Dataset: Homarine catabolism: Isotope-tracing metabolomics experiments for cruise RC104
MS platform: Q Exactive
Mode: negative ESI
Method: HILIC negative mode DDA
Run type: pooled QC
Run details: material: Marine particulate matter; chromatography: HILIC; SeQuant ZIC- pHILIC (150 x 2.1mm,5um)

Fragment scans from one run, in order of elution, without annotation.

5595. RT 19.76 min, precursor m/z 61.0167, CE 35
60.992 999

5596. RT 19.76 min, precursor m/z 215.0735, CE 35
64.969 8
65.957 118
66.965 217
74.993 34
81.952 7
90.970 6
92.049 22
93.053 43
93.975 7
132.055 6
132.983 21
136.022 5
138.038 21
139.042 17
142.991 6
142.996 38
144.000 51
144.008 38
147.100 90
148.961 187
149.115 145
149.961 9
158.007 11
159.010 26
161.046 6
171.019 8
172.003 7
174.940 50
188.954 22
192.951 28
192.972 11
215.073 999

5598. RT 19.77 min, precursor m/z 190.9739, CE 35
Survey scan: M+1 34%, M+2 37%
74.993 8
90.970 30
106.040 5
108.055 7
109.039 6
132.983 18
134.981 10
149.046 7
150.958 25
164.938 68
190.974 999

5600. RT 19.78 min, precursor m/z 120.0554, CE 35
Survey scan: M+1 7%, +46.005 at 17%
55.052 8
56.981 8
61.925 9
65.013 50
65.997 9
79.029 34
93.008 17
93.044 11
93.984 9
94.992 64
105.032 21
120.055 999

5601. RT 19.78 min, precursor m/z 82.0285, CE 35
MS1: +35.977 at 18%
55.018 19
64.018 46
65.997 79
66.008 43
82.029 999

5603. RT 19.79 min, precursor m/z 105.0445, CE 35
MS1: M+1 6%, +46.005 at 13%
64.018 260
65.013 52
71.941 13
76.016 13
76.990 12
78.003 11
78.034 22
95.933 14
105.045 999

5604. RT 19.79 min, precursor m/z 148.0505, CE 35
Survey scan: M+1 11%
65.013 123
65.997 63
66.928 21
74.993 999
81.044 24
82.028 24
82.040 36
91.029 24
92.049 73
94.097 22
101.088 23
105.044 51
106.040 133
120.055 23
121.039 83
136.857 22
146.097 80
148.051 417

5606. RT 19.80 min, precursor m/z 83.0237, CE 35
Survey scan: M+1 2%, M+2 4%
65.013 18
83.024 999

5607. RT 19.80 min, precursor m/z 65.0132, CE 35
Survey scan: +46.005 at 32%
64.005 19
64.969 6
65.013 999

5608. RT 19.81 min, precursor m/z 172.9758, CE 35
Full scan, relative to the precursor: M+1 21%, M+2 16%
65.013 89
65.997 21
67.029 37
74.993 481
75.937 11
81.045 20
90.970 162
91.029 71
105.045 27
106.040 37
111.081 11
113.071 11
114.055 19
118.040 12
119.024 58
130.040 32
131.035 36
131.081 934
132.055 140
132.983 999
133.063 15
133.984 21
134.987 11
143.035 10
146.035 88
146.071 39
154.947 71
154.959 228
156.077 34
172.976 835

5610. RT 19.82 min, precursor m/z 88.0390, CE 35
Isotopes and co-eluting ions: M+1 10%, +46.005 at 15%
53.424 84
62.173 104
67.306 98
69.420 116
72.607 106
88.039 999

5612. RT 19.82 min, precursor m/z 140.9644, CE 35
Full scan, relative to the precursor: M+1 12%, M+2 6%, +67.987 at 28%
63.961 46
74.993 999
75.993 11
99.055 16
140.964 16

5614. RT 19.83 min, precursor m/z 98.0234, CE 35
63.885 19
70.029 26
73.003 17
80.024 33
98.024 999

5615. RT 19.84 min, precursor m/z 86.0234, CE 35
50.023 46
56.909 41
64.075 53
65.990 41
86.023 999

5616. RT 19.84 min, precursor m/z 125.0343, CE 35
65.997 368
67.029 999
69.983 245
97.039 317
125.035 736

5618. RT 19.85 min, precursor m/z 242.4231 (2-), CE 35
69.637 138
72.676 161
72.698 178
72.710 162
72.721 150
74.993 999
75.993 251
76.990 134
96.080 161
116.649 156
123.686 152
133.040 167
133.277 150
150.699 138
158.933 148
160.051 142
202.953 181
203.453 280
203.952 234
207.948 227
215.943 485
216.444 314
216.926 179
216.943 248
216.954 165
222.090 273
222.101 176
228.933 819
229.433 723
229.444 168
229.916 226
229.932 525
238.950 149
242.423 981
251.938 174
432.829 140

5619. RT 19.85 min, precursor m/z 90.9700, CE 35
50.002 64
56.908 6
59.966 13
64.018 13
72.876 8
72.888 8
74.990 99
90.970 999

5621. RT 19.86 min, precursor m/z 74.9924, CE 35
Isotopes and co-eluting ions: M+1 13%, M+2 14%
59.966 5
74.993 999

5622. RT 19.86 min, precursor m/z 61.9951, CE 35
60.992 8
61.987 999
61.995 488

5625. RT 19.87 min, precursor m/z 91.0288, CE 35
50.002 231
59.966 42
64.018 32
67.055 24
73.077 24
73.090 23
74.989 416
91.029 999

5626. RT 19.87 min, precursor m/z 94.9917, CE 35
68.013 19
76.969 999
94.992 496

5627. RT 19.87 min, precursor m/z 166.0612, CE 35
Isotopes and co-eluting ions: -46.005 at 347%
58.029 42
58.976 29
65.013 67
67.029 34
74.993 120
79.956 999
80.964 100
81.045 118
82.029 40
82.040 103
83.024 39
97.039 139
108.055 45
109.040 77
122.032 40
123.055 84
124.051 201
125.035 45
139.050 86
159.003 38
162.208 28

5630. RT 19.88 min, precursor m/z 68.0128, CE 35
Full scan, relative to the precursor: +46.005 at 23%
50.002 380
65.997 32
68.013 999

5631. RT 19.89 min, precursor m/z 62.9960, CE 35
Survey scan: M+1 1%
62.996 999

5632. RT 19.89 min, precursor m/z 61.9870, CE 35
60.992 8
61.987 999
61.995 460

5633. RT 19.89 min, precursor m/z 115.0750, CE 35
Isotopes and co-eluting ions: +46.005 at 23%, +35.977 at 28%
66.931 39
70.102 42
71.013 52
71.049 162
73.039 279
74.993 468
89.013 64
106.850 37
115.075 999

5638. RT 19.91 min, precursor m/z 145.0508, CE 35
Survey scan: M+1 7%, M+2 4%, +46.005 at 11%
64.039 29
65.013 55
65.930 27
72.028 24
77.013 101
100.976 26
102.107 27
104.024 44
110.084 30
117.019 28
118.040 999
145.051 488

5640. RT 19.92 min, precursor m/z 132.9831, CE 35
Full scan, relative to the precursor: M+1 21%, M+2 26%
64.018 7
65.013 33
67.029 9
74.990 11
74.992 81
82.040 10
91.029 36
92.013 6
92.032 11
93.000 28
105.044 12
106.040 26
132.983 999

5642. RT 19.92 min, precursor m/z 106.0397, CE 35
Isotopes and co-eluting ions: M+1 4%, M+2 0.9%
64.018 100
65.013 127
79.029 13
106.040 999

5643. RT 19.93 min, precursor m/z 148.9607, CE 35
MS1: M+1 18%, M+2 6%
56.969 6
65.013 6
65.997 9
74.993 563
75.993 15
90.970 10
106.040 25
122.035 7
148.961 999

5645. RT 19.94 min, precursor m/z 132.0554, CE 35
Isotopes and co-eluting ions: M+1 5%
50.002 48
58.029 52
63.085 15
64.018 60
65.013 157
67.029 645
74.992 137
77.013 21
81.045 204
90.017 26
90.034 44
91.029 999
93.000 25
105.044 334
106.040 19
130.040 20
132.056 874

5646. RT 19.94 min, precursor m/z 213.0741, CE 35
63.961 102
64.969 223
65.957 5
65.968 17
66.965 10
92.049 31
93.053 36
134.027 5
136.043 26
137.046 16
141.000 38
142.004 50
146.096 9
147.100 78
148.112 15
149.115 121
156.012 20
157.015 20
213.078 999

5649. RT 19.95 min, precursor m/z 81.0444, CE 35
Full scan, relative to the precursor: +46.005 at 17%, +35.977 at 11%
59.957 7
64.018 47
65.013 193
78.958 8
81.045 999

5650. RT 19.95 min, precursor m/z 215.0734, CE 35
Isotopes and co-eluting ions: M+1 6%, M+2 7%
50.942 5
64.969 8
65.957 110
66.965 229
74.993 31
81.952 8
92.049 29
93.053 37
95.934 5
132.983 26
138.038 20
139.042 20
142.996 33
144.000 48
144.008 43
144.140 6
147.100 81
148.961 219
149.115 133
149.961 6
158.007 13
159.011 29
171.019 6
172.003 5
174.940 53
188.954 25
192.951 36
215.073 999

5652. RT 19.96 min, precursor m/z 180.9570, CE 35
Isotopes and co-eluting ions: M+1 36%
62.966 17
67.913 16
74.993 999
82.040 35
140.964 407
154.040 27
158.975 148
180.957 31

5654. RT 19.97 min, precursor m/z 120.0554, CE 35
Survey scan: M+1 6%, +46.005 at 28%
61.987 15
65.013 55
79.029 36
93.008 19
93.044 12
94.992 57
101.991 8
105.032 17
113.142 9
120.055 999

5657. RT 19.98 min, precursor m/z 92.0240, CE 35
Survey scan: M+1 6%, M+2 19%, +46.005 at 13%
50.002 75
51.006 25
64.005 13
64.018 17
65.013 999
65.997 16
75.989 16
92.024 629

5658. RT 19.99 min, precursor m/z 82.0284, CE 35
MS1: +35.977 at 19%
51.995 10
64.018 48
65.997 92
66.009 46
82.029 999

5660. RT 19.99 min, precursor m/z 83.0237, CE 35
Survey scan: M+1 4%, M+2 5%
65.013 16
65.997 7
68.000 6
83.024 999

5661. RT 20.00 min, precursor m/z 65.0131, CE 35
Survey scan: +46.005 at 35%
64.005 24
65.013 999
